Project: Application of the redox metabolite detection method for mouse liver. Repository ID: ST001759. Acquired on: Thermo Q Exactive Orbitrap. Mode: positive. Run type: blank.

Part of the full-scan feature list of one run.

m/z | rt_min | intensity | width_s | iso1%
144.066 | 19.57 | 1.9e4 | 14 | -
322.905 | 19.59 | 1.8e4 | 15 | -
223.169 | 19.62 | 2.1e4 | 14 | -
338.894 | 19.62 | 1.8e4 | 15 | -
125.037 | 19.62 | 1.6e4 | 14 | -
220.199 | 19.62 | 1.5e4 | 24 | -
450.851 | 19.64 | 2.2e4 | 39 | -
145.019 | 19.64 | 2.2e4 | 29 | -
146.081 | 19.64 | 1.9e4 | 42 | -
202.069 | 19.64 | 1.9e4 | 18 | -
167.143 | 19.64 | 1.4e4 | 17 | -
398.872 | 19.67 | 2.7e4 | 24 | -
196.105 | 19.67 | 2.1e4 | 21 | -
300.910 | 19.69 | 1.9e4 | 23 | -
260.912 | 19.69 | 1.8e4 | 12 | -
108.081 | 19.69 | 1.8e4 | 26 | -
194.154 | 19.69 | 1.7e4 | 17 | -
201.112 | 19.69 | 1.6e4 | 23 | -
229.143 | 19.69 | 1.6e4 | 11 | -
212.090 | 19.69 | 1.5e4 | 21 | -
327.078 | 19.69 | 1.5e4 | 17 | -
270.279 | 19.72 | 1.8e4 | 18 | -
183.174 | 19.72 | 1.7e4 | 11 | -
201.124 | 19.72 | 1.7e4 | 12 | -
72.081 | 19.74 | 1.6e4 | 9 | -
457.158 | 19.77 | 2.2e4 | 38 | -
238.180 | 19.77 | 1.7e4 | 26 | -
494.814 | 19.77 | 1.7e4 | 11 | -
388.254 | 19.77 | 1.7e4 | 15 | -
182.165 | 19.77 | 1.5e4 | 9 | -
235.921 | 19.77 | 1.4e4 | 18 | -
652.757 | 19.79 | 2.8e4 | 47 | -
141.114 | 19.79 | 2.2e4 | 53 | -
237.185 | 19.79 | 1.8e4 | 15 | -
214.180 | 19.79 | 1.8e4 | 12 | -
625.236 | 19.79 | 1.7e4 | 12 | -
159.113 | 19.79 | 1.6e4 | 14 | -
205.143 | 19.79 | 1.4e4 | 26 | -
273.167 | 19.82 | 2.4e4 | 32 | -
425.287 | 19.82 | 1.8e4 | 18 | -
297.925 | 19.82 | 1.7e4 | 11 | -
137.133 | 19.82 | 1.6e4 | 12 | -
91.054 | 19.82 | 1.4e4 | 15 | -
189.112 | 19.85 | 1.8e4 | 11 | -
234.911 | 19.85 | 1.3e4 | 9 | -
137.060 | 19.85 | 1.3e4 | 14 | -
100.039 | 19.87 | 1.7e4 | 23 | -
267.172 | 19.87 | 1.7e4 | 20 | -
532.384 | 19.87 | 1.7e4 | 9 | -
181.086 | 19.87 | 1.5e4 | 21 | -
246.170 | 19.87 | 1.4e4 | 18 | -
396.848 | 19.90 | 2.8e4 | 69 | -
326.146 | 19.90 | 2.7e4 | 63 | -
116.017 | 19.90 | 2.5e4 | 72 | -
162.100 | 19.90 | 2.3e4 | 137 | -
144.043 | 19.90 | 1.8e4 | 14 | -
182.009 | 19.90 | 1.8e4 | 15 | -
127.050 | 19.90 | 1.6e4 | 18 | -
153.066 | 19.90 | 1.5e4 | 11 | -
306.263 | 19.90 | 1.4e4 | 12 | -
130.958 | 19.92 | 2.7e4 | 53 | -
388.851 | 19.92 | 2.7e4 | 80 | -
624.235 | 19.92 | 2.0e4 | 57 | -
420.866 | 19.92 | 1.9e4 | 14 | -
164.128 | 19.92 | 1.6e4 | 12 | -
130.065 | 19.95 | 1.9e4 | 17 | -
208.133 | 19.95 | 1.7e4 | 29 | -
358.880 | 19.97 | 2.2e4 | 72 | -
118.065 | 19.97 | 2.1e4 | 95 | -
260.912 | 19.97 | 1.6e4 | 12 | -
140.959 | 19.97 | 1.4e4 | 11 | -
80.050 | 20.00 | 1.6e4 | 14 | -
472.833 | 20.02 | 2.1e4 | 48 | -
125.060 | 20.02 | 2.0e4 | 45 | -
208.154 | 20.02 | 1.7e4 | 12 | -
346.895 | 20.05 | 2.9e4 | 62 | -
202.934 | 20.05 | 2.5e4 | 60 | -
268.190 | 20.05 | 2.1e4 | 45 | -
158.081 | 20.05 | 1.7e4 | 9 | -
196.126 | 20.05 | 1.7e4 | 18 | -
272.915 | 20.05 | 1.7e4 | 9 | -
235.921 | 20.07 | 2.7e4 | 26 | -
74.097 | 20.07 | 2.7e4 | 47 | -
126.055 | 20.07 | 2.5e4 | 57 | -
480.821 | 20.07 | 2.5e4 | 30 | -
186.113 | 20.07 | 2.4e4 | 119 | -
412.867 | 20.07 | 2.4e4 | 8 | -
249.206 | 20.07 | 2.3e4 | 18 | -
220.133 | 20.07 | 2.2e4 | 42 | -
149.096 | 20.07 | 2.2e4 | 15 | -
72.081 | 20.07 | 2.0e4 | 48 | -
117.139 | 20.07 | 2.0e4 | 15 | -
236.149 | 20.07 | 2.0e4 | 14 | -
570.846 | 20.07 | 1.9e4 | 26 | -
328.910 | 20.07 | 1.8e4 | 29 | -
220.199 | 20.07 | 1.8e4 | 11 | -
160.097 | 20.07 | 1.8e4 | 14 | -
152.107 | 20.07 | 1.7e4 | 15 | -
204.160 | 20.07 | 1.6e4 | 11 | -
107.086 | 20.07 | 1.5e4 | 11 | -
262.165 | 20.07 | 1.5e4 | 15 | -
535.265 | 20.07 | 1.4e4 | 8 | -
227.164 | 20.07 | 1.4e4 | 12 | -
398.872 | 20.10 | 2.7e4 | 29 | -
586.785 | 20.10 | 2.5e4 | 53 | -
484.841 | 20.10 | 2.3e4 | 56 | -
179.091 | 20.10 | 2.3e4 | 63 | -
508.846 | 20.10 | 2.2e4 | 38 | -
204.123 | 20.10 | 2.0e4 | 26 | -
212.149 | 20.10 | 1.9e4 | 30 | -
145.122 | 20.10 | 1.8e4 | 29 | -
172.141 | 20.10 | 1.7e4 | 8 | -
182.009 | 20.10 | 1.5e4 | 6 | -
464.882 | 20.12 | 2.3e4 | 27 | -
526.883 | 20.12 | 1.7e4 | 14 | -
183.174 | 20.12 | 1.6e4 | 21 | -
166.061 | 20.12 | 1.4e4 | 15 | -
280.923 | 20.15 | 2.4e4 | 80 | -
462.819 | 20.15 | 2.3e4 | 14 | -
352.900 | 20.15 | 2.1e4 | 41 | -
251.047 | 20.15 | 1.9e4 | 65 | -
354.895 | 20.15 | 1.8e4 | 12 | -
112.076 | 20.15 | 1.8e4 | 47 | -
268.104 | 20.15 | 1.7e4 | 9 | -
372.874 | 20.15 | 1.7e4 | 21 | -
332.900 | 20.15 | 1.6e4 | 11 | -
164.128 | 20.17 | 2.1e4 | 12 | -
280.175 | 20.17 | 1.9e4 | 32 | -
312.907 | 20.20 | 3.0e4 | 62 | -
280.935 | 20.20 | 2.3e4 | 8 | -
175.097 | 20.20 | 2.0e4 | 15 | -
486.864 | 20.20 | 2.0e4 | 30 | -
320.903 | 20.20 | 2.0e4 | 23 | -
348.878 | 20.20 | 2.0e4 | 41 | -
165.127 | 20.20 | 1.4e4 | 9 | -
106.086 | 20.22 | 2.4e4 | 18 | -
144.175 | 20.22 | 2.2e4 | 21 | -
530.829 | 20.22 | 2.0e4 | 24 | -
262.912 | 20.22 | 1.9e4 | 48 | -
153.066 | 20.22 | 1.7e4 | 33 | -
256.175 | 20.22 | 1.7e4 | 45 | -
128.959 | 20.25 | 2.5e4 | 8 | -
444.848 | 20.25 | 2.1e4 | 11 | -
422.839 | 20.25 | 1.9e4 | 30 | -
137.060 | 20.25 | 1.9e4 | 15 | -
133.086 | 20.27 | 1.6e4 | 15 | -
406.887 | 20.27 | 1.4e4 | 12 | -
171.993 | 20.30 | 2.2e4 | 41 | -
199.133 | 20.30 | 2.0e4 | 26 | -
255.232 | 20.30 | 1.9e4 | 23 | -
229.143 | 20.30 | 1.8e4 | 18 | -
179.143 | 20.30 | 1.8e4 | 14 | -
412.867 | 20.30 | 1.6e4 | 12 | -
302.869 | 20.30 | 1.5e4 | 8 | -
344.228 | 20.32 | 2.2e4 | 9 | -
267.172 | 20.32 | 1.8e4 | 14 | -
182.009 | 20.35 | 1.6e4 | 9 | -
163.030 | 20.35 | 1.6e4 | 21 | -
273.167 | 20.37 | 2.0e4 | 8 | -
196.133 | 20.37 | 2.0e4 | 20 | -
270.279 | 20.37 | 1.9e4 | 35 | -
379.238 | 20.37 | 1.9e4 | 26 | -
196.118 | 20.37 | 1.7e4 | 47 | -
262.938 | 20.37 | 1.6e4 | 8 | -
237.185 | 20.37 | 1.4e4 | 24 | -
100.024 | 20.37 | 1.3e4 | 9 | -
440.837 | 20.40 | 2.0e4 | 21 | -
89.071 | 20.40 | 1.5e4 | 17 | -
160.120 | 20.40 | 1.3e4 | 29 | -
552.215 | 20.42 | 1.8e4 | 9 | -
219.971 | 20.42 | 1.4e4 | 15 | -
238.180 | 20.45 | 2.9e4 | 35 | -
139.087 | 20.45 | 1.8e4 | 24 | -
213.149 | 20.45 | 1.8e4 | 18 | -
141.066 | 20.45 | 1.5e4 | 18 | -
163.039 | 20.45 | 1.5e4 | 23 | -
227.128 | 20.45 | 1.4e4 | 12 | -
120.089 | 20.45 | 1.3e4 | 12 | -
166.086 | 20.47 | 2.2e4 | 24 | -
146.081 | 20.47 | 2.0e4 | 26 | -
130.065 | 20.47 | 1.6e4 | 14 | -
175.112 | 20.50 | 2.1e4 | 57 | -
300.910 | 20.50 | 1.9e4 | 33 | -
260.912 | 20.50 | 1.6e4 | 6 | -
196.105 | 20.52 | 2.0e4 | 35 | -
324.859 | 20.52 | 1.9e4 | 38 | -
532.384 | 20.52 | 1.8e4 | 18 | -
249.206 | 20.52 | 1.8e4 | 27 | -
125.037 | 20.52 | 1.3e4 | 11 | -
168.102 | 20.55 | 1.9e4 | 24 | -
457.158 | 20.55 | 1.7e4 | 14 | -
833.240 | 20.55 | 1.3e4 | 17 | -
196.126 | 20.57 | 2.2e4 | 9 | -
145.122 | 20.57 | 1.9e4 | 21 | -
331.012 | 20.57 | 1.5e4 | 15 | -
236.172 | 20.57 | 1.4e4 | 11 | -
201.149 | 20.57 | 1.4e4 | 12 | -
167.143 | 20.60 | 2.0e4 | 29 | -
199.097 | 20.60 | 1.7e4 | 12 | -
327.078 | 20.62 | 2.1e4 | 30 | -
262.165 | 20.62 | 1.8e4 | 20 | -
294.206 | 20.62 | 1.5e4 | 14 | -
107.086 | 20.62 | 1.4e4 | 14 | -
159.113 | 20.62 | 1.3e4 | 8 | -
210.197 | 20.65 | 2.0e4 | 14 | -
539.164 | 20.65 | 1.6e4 | 8 | -
157.086 | 20.67 | 2.6e4 | 14 | -
140.071 | 20.67 | 2.1e4 | 21 | -
206.089 | 20.67 | 1.7e4 | 15 | -
225.091 | 20.70 | 1.4e4 | 26 | -
141.114 | 20.73 | 1.7e4 | 21 | -
156.077 | 20.73 | 1.6e4 | 12 | -
400.882 | 20.73 | 1.4e4 | 12 | -
302.869 | 20.75 | 1.5e4 | 15 | -
115.123 | 20.78 | 1.5e4 | 9 | -
173.165 | 20.78 | 1.3e4 | 12 | -
344.227 | 20.80 | 1.8e4 | 9 | -
346.982 | 20.85 | 1.4e4 | 8 | -
